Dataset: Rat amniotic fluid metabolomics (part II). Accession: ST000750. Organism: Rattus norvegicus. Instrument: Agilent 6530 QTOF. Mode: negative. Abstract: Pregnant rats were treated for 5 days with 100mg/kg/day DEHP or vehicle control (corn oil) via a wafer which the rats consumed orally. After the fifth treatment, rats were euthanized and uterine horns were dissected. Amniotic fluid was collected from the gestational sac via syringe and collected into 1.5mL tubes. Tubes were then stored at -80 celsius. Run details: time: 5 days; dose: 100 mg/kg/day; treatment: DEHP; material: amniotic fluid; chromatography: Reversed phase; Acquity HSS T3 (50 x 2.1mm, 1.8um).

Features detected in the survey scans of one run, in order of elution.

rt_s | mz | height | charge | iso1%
514 | 911.205 | 1.4e3 | 1 | 43
515 | 549.095 | 2.0e3 | 1 | 27
515 | 533.052 | 1.7e3 | 1 | 30
515 | 539.068 | 1.1e3 | - | -
515 | 605.050 | 9.1e2 | - | -
515 | 611.067 | 1.7e3 | 1 | 24
515 | 461.052 | 8.9e2 | - | -
517 | 159.102 | 1.7e3 | - | -
521 | 248.962 | 1.8e3 | - | -
521 | 221.946 | 1.2e3 | - | -
523 | 190.928 | 1.4e3 | - | -
524 | 236.092 | 3.5e3 | 1 | 24
525 | 145.087 | 1.1e3 | - | -
526 | 238.931 | 9.0e2 | - | -
527 | 359.125 | 2.0e3 | 1 | 20
527 | 207.050 | 8.5e2 | - | -
528 | 120.039 | 1.1e3 | - | -
528 | 161.044 | 9.6e2 | - | -
529 | 130.962 | 1.3e3 | - | -
530 | 205.839 | 9.0e2 | - | -
530 | 159.102 | 1.3e3 | - | -
531 | 232.915 | 1.8e3 | - | -
532 | 230.955 | 9.5e2 | - | -
536 | 717.289 | 3.7e3 | 1 | 39
536 | 545.095 | 2.5e3 | 1 | 27
536 | 785.275 | 1.7e3 | 1 | 33
536 | 475.092 | 1.3e3 | - | -
536 | 775.246 | 8.8e2 | - | -
536 | 541.083 | 8.8e2 | - | -
536 | 473.096 | 2.8e3 | - | -
536 | 467.079 | 1.6e3 | - | -
536 | 551.109 | 1.3e3 | - | -
536 | 613.082 | 1.1e3 | 1 | 45
536 | 348.320 | 1.0e3 | - | -
537 | 248.963 | 1.5e3 | - | -
537 | 393.153 | 9.9e2 | - | -
537 | 535.068 | 9.5e2 | - | -
541 | 136.863 | 1.1e3 | - | -
543 | 982.990 | 2.8e3 | - | -
545 | 215.033 | 9.2e2 | - | -
548 | 190.927 | 1.2e3 | - | -
548 | 170.943 | 9.5e2 | - | -
549 | 197.023 | 9.9e2 | - | -
549 | 221.947 | 1.0e3 | - | -
549 | 238.931 | 9.1e2 | - | -
550 | 363.182 | 8.9e2 | - | -
551 | 232.914 | 1.6e3 | - | -
551 | 256.956 | 9.3e2 | - | -
551 | 207.051 | 8.8e2 | - | -
552 | 130.961 | 1.4e3 | - | -
556 | 232.915 | 1.7e3 | - | -
556 | 365.087 | 1.6e3 | - | -
561 | 419.168 | 9.6e2 | - | -
563 | 409.139 | 1.5e3 | - | -
565 | 345.135 | 1.6e3 | 1 | 26
567 | 232.917 | 1.5e3 | - | -
567 | 178.975 | 2.0e3 | - | -
569 | 239.904 | 9.7e2 | - | -
569 | 306.925 | 9.7e2 | - | -
571 | 347.152 | 9.9e2 | - | -
571 | 161.045 | 9.7e2 | - | -
572 | 159.102 | 2.6e3 | 1 | 11
573 | 409.140 | 1.3e3 | - | -
573 | 235.925 | 1.2e3 | - | -
574 | 417.119 | 3.0e3 | - | -
574 | 372.901 | 1.0e3 | - | -
577 | 238.931 | 8.9e2 | - | -
577 | 197.020 | 8.8e2 | - | -
577 | 215.033 | 8.7e2 | - | -
578 | 378.917 | 1.1e3 | - | -
584 | 161.048 | 1.0e3 | - | -
585 | 310.930 | 2.2e3 | - | -
586 | 146.937 | 1.1e3 | - | -
589 | 238.930 | 9.9e2 | - | -
589 | 197.021 | 1.0e3 | - | -
589 | 207.050 | 9.1e2 | - | -
592 | 205.839 | 9.5e2 | - | -
592 | 161.045 | 9.2e2 | - | -
592 | 378.918 | 1.5e3 | - | -
593 | 230.956 | 9.8e2 | - | -
595 | 495.205 | 1.4e3 | - | -
596 | 161.044 | 9.9e2 | - | -
597 | 493.205 | 3.0e3 | - | -
598 | 325.177 | 1.1e3 | - | -
599 | 335.205 | 8.5e2 | - | -
599 | 170.943 | 1.0e3 | - | -
600 | 497.333 | 8.7e2 | 1 | 52
601 | 300.904 | 9.8e2 | - | -
604 | 190.928 | 1.4e3 | - | -
606 | 232.915 | 1.9e3 | - | -
606 | 238.930 | 8.9e2 | - | -
607 | 197.023 | 1.0e3 | - | -
608 | 145.087 | 1.3e3 | - | -
610 | 130.962 | 1.3e3 | - | -
612 | 157.011 | 9.8e2 | - | -
613 | 300.902 | 1.1e3 | - | -
613 | 136.863 | 1.0e3 | - | -
615 | 230.956 | 1.1e3 | - | -
619 | 255.822 | 8.5e2 | - | -
621 | 235.925 | 1.3e3 | - | -
622 | 372.901 | 1.0e3 | - | -
622 | 256.954 | 1.1e3 | - | -
624 | 210.041 | 2.0e3 | - | -
624 | 235.925 | 1.3e3 | - | -
625 | 261.134 | 1.6e3 | - | -
627 | 215.032 | 9.2e2 | - | -
628 | 145.930 | 9.1e2 | - | -
629 | 230.954 | 9.9e2 | - | -
630 | 110.976 | 1.2e3 | - | -
630 | 316.947 | 1.0e3 | - | -
631 | 175.959 | 1.2e3 | - | -
632 | 130.960 | 1.4e3 | - | -
633 | 161.045 | 8.7e2 | - | -
634 | 267.848 | 8.5e2 | - | -
635 | 130.961 | 1.5e3 | - | -
636 | 221.946 | 1.7e3 | - | -
638 | 232.915 | 1.8e3 | - | -
638 | 261.039 | 1.1e3 | - | -
640 | 175.958 | 9.2e2 | - | -
641 | 317.115 | 1.4e3 | - | -
642 | 113.989 | 1.0e3 | - | -
642 | 256.956 | 8.6e2 | - | -
644 | 239.903 | 1.2e3 | - | -
645 | 197.022 | 1.0e3 | - | -
646 | 130.958 | 1.5e3 | - | -
646 | 363.180 | 1.1e3 | - | -
646 | 230.955 | 1.1e3 | - | -
647 | 207.050 | 9.3e2 | - | -
647 | 256.954 | 8.7e2 | - | -
647 | 162.839 | 9.2e2 | - | -
648 | 209.076 | 1.5e3 | - | -
648 | 248.960 | 2.2e3 | - | -
648 | 209.078 | 1.7e3 | - | -
648 | 206.972 | 9.3e2 | - | -
651 | 178.975 | 2.0e3 | - | -
653 | 160.841 | 1.1e3 | - | -
654 | 130.954 | 1.3e3 | - | -
655 | 190.928 | 1.6e3 | - | -
656 | 159.102 | 1.1e3 | - | -
663 | 256.954 | 9.9e2 | - | -
665 | 301.070 | 1.1e3 | - | -
665 | 207.836 | 1.0e3 | - | -
666 | 317.114 | 1.1e3 | - | -
667 | 372.901 | 1.1e3 | - | -
668 | 171.102 | 3.3e3 | - | -
670 | 238.931 | 1.1e3 | - | -
672 | 158.977 | 8.5e2 | - | -
674 | 235.925 | 1.6e3 | - | -
674 | 130.958 | 1.5e3 | - | -
675 | 957.970 | 1.1e3 | - | -
676 | 207.050 | 9.2e2 | - | -
677 | 258.089 | 1.0e3 | - | -
677 | 300.901 | 9.0e2 | - | -
677 | 170.943 | 8.4e2 | - | -
677 | 146.935 | 1.0e3 | - | -
679 | 134.866 | 2.3e3 | - | -
681 | 230.955 | 1.1e3 | - | -
683 | 368.889 | 8.4e2 | - | -
685 | 183.102 | 1.3e3 | - | -
685 | 145.933 | 8.4e2 | - | -
687 | 205.840 | 9.8e2 | - | -
687 | 300.903 | 1.0e3 | - | -
687 | 257.819 | 9.5e2 | - | -
687 | 219.847 | 9.0e2 | - | -
690 | 130.956 | 1.6e3 | - | -
691 | 238.932 | 9.1e2 | - | -
692 | 265.851 | 1.2e3 | - | -
694 | 600.390 | 4.0e3 | 1 | 34
694 | 300.902 | 1.1e3 | - | -
696 | 175.959 | 1.2e3 | - | -
696 | 378.920 | 9.5e2 | - | -
696 | 213.082 | 1.6e3 | - | -
697 | 368.888 | 8.8e2 | - | -
699 | 232.915 | 2.0e3 | - | -
699 | 161.045 | 9.1e2 | - | -
700 | 238.930 | 8.7e2 | - | -
701 | 265.849 | 8.6e2 | - | -
705 | 159.102 | 3.2e3 | 1 | 17
705 | 130.955 | 2.0e3 | - | -
705 | 378.918 | 1.2e3 | - | -
705 | 227.092 | 9.5e2 | - | -
706 | 144.924 | 9.5e2 | - | -
707 | 197.022 | 9.6e2 | - | -
710 | 221.842 | 8.4e2 | - | -
712 | 267.847 | 9.4e2 | - | -
713 | 136.863 | 9.1e2 | - | -
713 | 968.000 | 1.1e3 | - | -
713 | 120.038 | 1.0e3 | - | -
713 | 255.113 | 1.0e3 | - | -
716 | 230.955 | 1.3e3 | - | -
717 | 347.150 | 3.4e3 | 1 | 29
718 | 440.887 | 8.8e2 | - | -
722 | 465.168 | 1.5e3 | 1 | 26
722 | 256.955 | 9.8e2 | - | -
722 | 219.848 | 9.6e2 | - | -
722 | 215.869 | 1.0e3 | - | -
723 | 173.117 | 8.7e2 | - | -
723 | 465.164 | 1.4e3 | - | -
726 | 130.953 | 1.6e3 | - | -
730 | 255.822 | 1.1e3 | - | -
731 | 255.114 | 1.4e3 | - | -
732 | 331.129 | 2.1e3 | - | -
732 | 207.931 | 1.6e3 | - | -
732 | 215.868 | 1.1e3 | - | -
733 | 219.847 | 1.2e3 | - | -
733 | 170.942 | 8.9e2 | - | -
734 | 160.842 | 1.3e3 | - | -
736 | 272.150 | 2.2e3 | 1 | 21
737 | 171.102 | 1.2e3 | - | -
738 | 256.954 | 9.9e2 | - | -
739 | 214.143 | 1.0e3 | - | -
740 | 982.992 | 1.1e3 | - | -
741 | 239.903 | 1.0e3 | - | -
741 | 161.045 | 9.9e2 | - | -
742 | 146.937 | 1.1e3 | - | -
743 | 300.901 | 1.1e3 | - | -
743 | 221.842 | 8.8e2 | - | -
744 | 257.819 | 1.2e3 | - | -
744 | 283.060 | 9.3e2 | - | -
746 | 215.869 | 1.0e3 | - | -
749 | 178.975 | 1.8e3 | - | -
749 | 131.070 | 9.8e2 | - | -
752 | 136.864 | 9.4e2 | - | -
754 | 207.836 | 1.2e3 | - | -
756 | 130.953 | 2.1e3 | - | -
756 | 248.961 | 2.1e3 | - | -
756 | 301.119 | 1.1e3 | - | -
757 | 219.846 | 1.3e3 | - | -
757 | 146.939 | 9.8e2 | - | -
757 | 221.844 | 8.7e2 | - | -
759 | 130.952 | 1.9e3 | - | -
761 | 170.943 | 8.9e2 | - | -
762 | 300.901 | 1.1e3 | - | -
762 | 267.848 | 9.6e2 | - | -
763 | 232.915 | 1.8e3 | - | -
764 | 256.953 | 8.5e2 | - | -
765 | 146.937 | 9.6e2 | - | -
767 | 230.955 | 1.2e3 | - | -
768 | 713.474 | 9.9e2 | - | -
768 | 239.127 | 1.2e3 | - | -
769 | 231.928 | 8.8e2 | - | -
770 | 173.118 | 2.8e3 | - | -
771 | 440.888 | 9.2e2 | - | -
771 | 306.925 | 8.7e2 | - | -
773 | 256.074 | 1.1e3 | - | -
774 | 501.142 | 8.6e2 | - | -
775 | 217.865 | 1.0e3 | - | -
776 | 130.951 | 2.1e3 | - | -
780 | 197.022 | 8.5e2 | - | -
781 | 331.154 | 1.6e3 | - | -
782 | 190.928 | 2.1e3 | - | -
782 | 152.979 | 1.2e3 | - | -
782 | 205.839 | 1.5e3 | - | -
783 | 130.949 | 2.2e3 | - | -
783 | 372.900 | 1.1e3 | - | -
783 | 269.045 | 2.0e3 | - | -
784 | 313.120 | 1.8e3 | - | -
784 | 146.937 | 1.2e3 | - | -
787 | 219.846 | 1.3e3 | - | -
788 | 300.902 | 1.1e3 | - | -
788 | 575.180 | 1.6e3 | 1 | 23
790 | 248.959 | 1.9e3 | - | -
791 | 178.973 | 1.5e3 | - | -
791 | 146.940 | 9.9e2 | - | -
792 | 190.932 | 1.5e3 | - | -
794 | 130.953 | 2.1e3 | - | -
795 | 221.946 | 2.2e3 | - | -
795 | 255.822 | 1.4e3 | - | -
796 | 188.950 | 1.2e3 | - | -
797 | 256.953 | 1.3e3 | - | -
797 | 219.849 | 8.6e2 | - | -
797 | 146.938 | 1.2e3 | - | -
798 | 175.959 | 1.4e3 | - | -
799 | 230.956 | 1.1e3 | - | -
799 | 190.935 | 1.7e3 | - | -
799 | 982.988 | 1.3e3 | - | -
800 | 455.137 | 8.4e2 | - | -
801 | 269.175 | 1.4e3 | - | -
802 | 223.097 | 3.3e3 | - | -
803 | 217.865 | 9.7e2 | - | -
805 | 130.950 | 2.4e3 | - | -
807 | 180.899 | 8.5e2 | - | -
808 | 313.118 | 1.5e3 | - | -
808 | 300.905 | 8.9e2 | - | -
809 | 92.928 | 1.2e3 | - | -
810 | 232.915 | 1.8e3 | - | -
811 | 230.954 | 8.5e2 | - | -
813 | 381.123 | 2.9e3 | 1 | 26
813 | 345.145 | 2.3e3 | 1 | 29
815 | 207.931 | 1.7e3 | - | -
817 | 221.843 | 1.2e3 | - | -
818 | 144.924 | 1.2e3 | - | -
819 | 178.974 | 1.6e3 | - | -
819 | 300.901 | 1.0e3 | - | -
822 | 170.870 | 9.3e2 | - | -
823 | 256.954 | 9.8e2 | - | -
824 | 316.946 | 1.1e3 | - | -
824 | 136.863 | 9.2e2 | - | -
825 | 130.950 | 2.8e3 | - | -
826 | 357.181 | 9.2e2 | - | -
827 | 367.213 | 1.7e3 | 1 | 39
827 | 267.848 | 9.8e2 | - | -
831 | 248.961 | 2.2e3 | - | -
832 | 294.885 | 8.9e2 | - | -
834 | 255.820 | 9.9e2 | - | -
835 | 956.975 | 9.6e2 | - | -
837 | 170.943 | 9.4e2 | - | -
837 | 217.865 | 9.2e2 | - | -
839 | 345.146 | 2.1e3 | - | -
839 | 381.122 | 2.8e3 | 1 | 25
841 | 235.925 | 1.5e3 | - | -
842 | 368.889 | 8.4e2 | - | -
843 | 255.823 | 1.3e3 | - | -
845 | 134.867 | 2.1e3 | - | -
845 | 221.844 | 1.0e3 | - | -
845 | 170.870 | 9.1e2 | - | -
845 | 313.119 | 3.8e3 | 1 | 20
846 | 161.045 | 9.2e2 | - | -
847 | 152.979 | 1.4e3 | - | -
849 | 217.864 | 8.9e2 | - | -
849 | 233.080 | 8.8e2 | - | -
850 | 372.903 | 1.1e3 | - | -
850 | 238.931 | 1.1e3 | - | -
850 | 240.916 | 8.9e2 | - | -
851 | 205.840 | 1.6e3 | - | -
852 | 136.863 | 8.9e2 | - | -
853 | 228.160 | 1.5e3 | - | -
854 | 379.169 | 3.5e3 | 1 | 26
854 | 389.197 | 2.8e3 | - | -
855 | 178.974 | 1.7e3 | - | -
856 | 257.819 | 1.3e3 | - | -
856 | 224.062 | 1.0e3 | - | -
856 | 267.031 | 9.6e2 | - | -
856 | 300.904 | 1.0e3 | - | -
858 | 173.117 | 1.0e3 | - | -
859 | 300.903 | 1.2e3 | - | -
859 | 316.948 | 9.5e2 | - | -
865 | 134.867 | 2.1e3 | - | -
865 | 146.937 | 1.3e3 | - | -
867 | 347.186 | 1.6e3 | 1 | 25
867 | 256.954 | 9.0e2 | - | -
867 | 368.889 | 9.5e2 | - | -
868 | 235.925 | 1.4e3 | - | -
868 | 238.931 | 1.0e3 | - | -
868 | 170.871 | 9.2e2 | - | -
869 | 300.905 | 1.0e3 | - | -
870 | 280.168 | 1.9e3 | - | -
870 | 349.096 | 9.6e2 | - | -
870 | 313.119 | 2.7e3 | 1 | 28
870 | 178.973 | 1.5e3 | - | -
870 | 258.171 | 1.2e3 | - | -
870 | 233.863 | 1.1e3 | - | -
871 | 207.931 | 1.6e3 | - | -
872 | 61.989 | 1.0e3 | - | -
872 | 440.888 | 1.0e3 | - | -
873 | 115.040 | 1.5e3 | - | -
873 | 178.976 | 1.4e3 | - | -
873 | 361.129 | 1.3e3 | - | -
873 | 500.047 | 1.1e3 | - | -
873 | 438.178 | 1.0e3 | 1 | 33
873 | 413.333 | 9.0e2 | - | -
874 | 265.851 | 1.5e3 | - | -
874 | 230.955 | 1.3e3 | - | -
874 | 221.843 | 1.1e3 | - | -
874 | 294.143 | 9.2e2 | - | -
875 | 224.062 | 9.8e2 | - | -
875 | 163.896 | 9.7e2 | - | -
877 | 134.865 | 1.9e3 | - | -
878 | 219.846 | 1.5e3 | - | -
879 | 225.149 | 2.6e3 | 1 | 23
880 | 154.976 | 8.9e2 | - | -
881 | 233.865 | 9.3e2 | - | -
882 | 178.975 | 1.5e3 | - | -
882 | 232.915 | 1.8e3 | - | -
882 | 144.924 | 1.8e3 | - | -
884 | 113.989 | 1.1e3 | - | -
884 | 238.931 | 9.5e2 | - | -
885 | 136.863 | 1.1e3 | - | -
886 | 300.901 | 1.1e3 | - | -
886 | 187.874 | 9.9e2 | - | -
887 | 207.933 | 1.4e3 | - | -
889 | 267.847 | 1.1e3 | - | -
889 | 173.926 | 8.7e2 | - | -
891 | 217.866 | 1.0e3 | - | -
891 | 178.973 | 1.6e3 | - | -
892 | 211.916 | 8.9e2 | - | -
894 | 336.205 | 9.5e2 | - | -
896 | 239.903 | 1.2e3 | - | -
897 | 215.129 | 1.4e3 | - | -
897 | 211.919 | 8.8e2 | - | -
899 | 201.889 | 8.6e2 | - | -
901 | 178.971 | 1.3e3 | - | -
901 | 146.938 | 1.2e3 | - | -
904 | 305.161 | 1.0e3 | - | -
904 | 239.905 | 9.7e2 | - | -
904 | 221.844 | 9.8e2 | - | -
905 | 136.862 | 1.1e3 | - | -
906 | 134.867 | 2.2e3 | - | -
907 | 187.133 | 1.4e3 | - | -
908 | 289.106 | 2.6e3 | - | -
